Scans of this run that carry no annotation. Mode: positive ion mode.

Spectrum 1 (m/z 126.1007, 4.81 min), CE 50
97.0743:3;99.0897:6;109.0743:41;126.1008:100

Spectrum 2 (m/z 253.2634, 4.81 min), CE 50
94.1483:25;182.8194:25;202.6408:27;253.2636:100

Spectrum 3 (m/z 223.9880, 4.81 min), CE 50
50.6455:69;53.3388:68;69.1254:65;69.4633:68;76.0578:100;77.1071:73;155.4174:71;155.9744:67;210.4366:67

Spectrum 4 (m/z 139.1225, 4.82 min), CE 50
42.0338:2;46.0644:4;47.0531:11;92.1101:100;121.0403:3;139.1224:12

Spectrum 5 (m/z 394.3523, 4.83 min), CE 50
58.8443:58;98.2389:79;102.2548:67;394.3479:100

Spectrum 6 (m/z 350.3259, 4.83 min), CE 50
52.6244:87;53.3706:76;57.2932:85;62.8573:81;67.4087:83;80.5600:87;82.8614:89;88.9137:87;93.7553:81;94.4567:100

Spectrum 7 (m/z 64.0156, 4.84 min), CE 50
42.9668:100;47.0109:97

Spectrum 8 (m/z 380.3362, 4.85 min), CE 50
90.4412:100;113.9369:81;254.9433:99;312.2712:94

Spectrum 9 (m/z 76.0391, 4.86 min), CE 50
73.8207:27;76.0395:100

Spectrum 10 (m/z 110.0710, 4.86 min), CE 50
63.1159:7;110.0710:100

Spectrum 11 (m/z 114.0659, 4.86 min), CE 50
44.0494:90;114.0662:100

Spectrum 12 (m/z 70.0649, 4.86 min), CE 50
70.0652:100

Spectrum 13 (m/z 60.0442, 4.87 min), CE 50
42.0338:2;43.0178:37;60.0443:100

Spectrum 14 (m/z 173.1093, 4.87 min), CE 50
58.1372:14;69.8490:15;97.3745:15;123.7981:13;126.1009:65;127.1050:100

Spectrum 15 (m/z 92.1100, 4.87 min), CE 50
40.2030:21;46.0643:61;47.0532:100;50.4698:22;52.3333:22;66.4216:21;78.7148:20;78.8224:19;92.1104:48

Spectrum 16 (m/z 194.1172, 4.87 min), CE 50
58.0651:46;98.0579:32;135.0441:100;194.1178:85

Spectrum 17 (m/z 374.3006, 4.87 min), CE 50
64.0710:98;68.1602:81;81.5669:100;82.0102:87;98.1573:81

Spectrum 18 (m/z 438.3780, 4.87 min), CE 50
55.6621:45;62.8440:44;64.4536:43;83.3651:40;89.0598:100;110.5216:51;133.0858:52

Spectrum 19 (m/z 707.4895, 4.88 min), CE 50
110.4109:100;128.5274:97;289.6877:99

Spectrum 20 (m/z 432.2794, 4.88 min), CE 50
65.3926:100;76.4625:88;89.4016:95;170.8056:93

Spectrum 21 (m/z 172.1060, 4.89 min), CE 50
85.0743:1;99.0897:2;109.0742:10;113.0691:2;126.1008:100;137.0693:2;172.1064:3

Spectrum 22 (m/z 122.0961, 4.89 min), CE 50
41.2037:9;49.6360:9;50.0528:7;52.4646:7;66.1248:8;68.7083:8;122.0963:100

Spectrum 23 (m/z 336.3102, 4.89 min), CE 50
68.5059:75;74.0252:100;80.2273:88;107.9584:98;129.1394:79;165.4093:80

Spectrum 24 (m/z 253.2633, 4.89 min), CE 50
109.3711:27;117.3517:32;253.2636:100

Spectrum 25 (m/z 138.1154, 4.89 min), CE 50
47.0529:19;72.9340:22;91.1067:100;92.1103:46

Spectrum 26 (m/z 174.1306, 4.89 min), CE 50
56.6936:68;82.3897:59;90.0145:67;126.1009:100;174.1305:83

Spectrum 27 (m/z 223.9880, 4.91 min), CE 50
144.9785:100;214.4440:97

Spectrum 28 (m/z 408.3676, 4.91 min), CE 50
54.5997:81;63.4496:76;64.7652:84;77.2853:77;89.0597:84;294.0351:100

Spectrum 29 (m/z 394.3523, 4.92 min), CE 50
51.5049:90;52.1701:92;52.8538:94;55.3789:95;67.8627:100;145.1319:99;177.8913:99

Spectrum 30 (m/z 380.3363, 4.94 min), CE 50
51.6290:79;59.1117:86;80.2174:69;86.5094:88;176.4688:81;192.6648:91;217.1616:87;228.4230:100;276.2191:75

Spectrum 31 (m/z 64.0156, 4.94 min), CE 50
40.1104:87;47.0671:87;57.4871:100

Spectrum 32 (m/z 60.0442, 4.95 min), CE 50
42.0339:2;43.0178:36;60.0443:100

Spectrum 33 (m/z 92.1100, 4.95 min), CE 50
44.0487:29;46.0643:60;47.0483:18;47.0531:100;92.1101:94

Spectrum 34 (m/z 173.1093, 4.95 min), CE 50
48.7852:13;53.5474:14;53.6649:15;126.1009:70;127.1047:100

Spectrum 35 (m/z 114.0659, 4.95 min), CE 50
44.0493:100;68.0494:19;72.0717:18;90.8943:17;114.0662:92

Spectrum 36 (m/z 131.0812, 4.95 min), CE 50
42.0338:48;44.0494:100

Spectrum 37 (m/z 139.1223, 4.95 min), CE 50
42.0338:1;44.0486:2;46.0643:5;47.0531:15;92.1101:100;121.0398:2;139.1215:7

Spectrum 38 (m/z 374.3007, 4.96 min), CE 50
68.7880:96;87.0935:95;176.5221:91;177.9825:100;215.6503:95;255.7684:96

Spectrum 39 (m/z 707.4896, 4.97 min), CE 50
95.1514:89;100.8143:86;128.2845:82;262.6107:89;396.8596:87;424.8283:100

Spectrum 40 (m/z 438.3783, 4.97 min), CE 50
179.0841:89;183.2017:89;390.4115:81;392.0721:100

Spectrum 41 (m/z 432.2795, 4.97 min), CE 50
52.3722:100;63.2659:90;91.2492:98;182.1713:93;219.7178:91

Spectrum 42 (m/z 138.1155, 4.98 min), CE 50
58.0692:14;91.1068:100;92.1106:33

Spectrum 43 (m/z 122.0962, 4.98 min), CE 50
41.2091:9;46.5818:9;49.1987:9;57.5520:8;59.8079:9;84.8985:8;89.8579:8;122.0963:100

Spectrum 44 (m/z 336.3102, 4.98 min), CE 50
58.9861:86;61.0505:93;65.0534:87;75.9984:88;157.1547:91;228.0914:100

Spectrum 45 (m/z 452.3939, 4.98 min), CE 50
58.3287:82;79.3354:82;103.1450:89;124.1369:100;268.8977:82;392.9777:84

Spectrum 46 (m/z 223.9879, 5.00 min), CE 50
59.1889:96;82.4759:100;84.6708:92;152.7425:95;177.8231:98

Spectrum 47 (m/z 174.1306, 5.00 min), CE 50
40.4540:96;55.8373:100;63.0359:76;67.2971:77;94.9857:92

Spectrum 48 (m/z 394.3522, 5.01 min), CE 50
57.1823:67;70.6673:85;323.2563:87;394.3481:100

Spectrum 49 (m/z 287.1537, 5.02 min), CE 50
54.4925:41;70.5622:32;146.1743:38;177.0671:100;180.0802:94;235.6122:48;263.6753:33

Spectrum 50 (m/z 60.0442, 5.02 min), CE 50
42.0337:1;43.0178:36;60.0443:100

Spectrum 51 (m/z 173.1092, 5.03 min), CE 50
60.7386:71;111.4616:71;127.1046:100;135.0850:72;156.5343:63

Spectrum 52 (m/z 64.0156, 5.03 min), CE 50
42.3328:94;48.7517:100;53.6351:98;56.2281:96

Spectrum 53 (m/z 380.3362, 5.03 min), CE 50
52.9555:79;72.3776:94;177.6936:80;228.4234:100;314.6444:75

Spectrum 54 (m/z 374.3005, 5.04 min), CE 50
146.1082:77;197.9207:100;303.2980:78;354.1087:80

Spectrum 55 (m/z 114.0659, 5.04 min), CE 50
44.0494:100;61.0086:22;106.0674:20;114.0656:95

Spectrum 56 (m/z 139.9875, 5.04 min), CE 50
61.0464:66;93.1171:100;98.0708:60;116.9721:85;132.0505:62

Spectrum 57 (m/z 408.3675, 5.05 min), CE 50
98.9676:94;141.0140:94;142.9240:99;225.7415:96;229.8808:90;326.0163:100

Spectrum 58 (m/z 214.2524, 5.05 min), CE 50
49.0942:90;80.1571:90;94.7956:83;141.5607:100

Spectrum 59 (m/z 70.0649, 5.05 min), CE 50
46.8812:23;70.0651:100

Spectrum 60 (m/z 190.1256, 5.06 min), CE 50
69.0247:100;72.4928:87;81.3731:100;98.5872:95;115.9382:86;167.2240:75

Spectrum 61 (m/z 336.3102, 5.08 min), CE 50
53.4864:63;54.7873:68;56.2252:86;60.8747:69;75.0646:100;123.2724:70;148.7884:71;198.6284:78

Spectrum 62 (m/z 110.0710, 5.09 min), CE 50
110.0608:100;110.0709:87

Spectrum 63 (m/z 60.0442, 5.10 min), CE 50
42.0337:2;43.0178:35;60.0443:100

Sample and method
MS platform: Thermo Orbitrap Exploris 240
Run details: run type: blank
Dataset: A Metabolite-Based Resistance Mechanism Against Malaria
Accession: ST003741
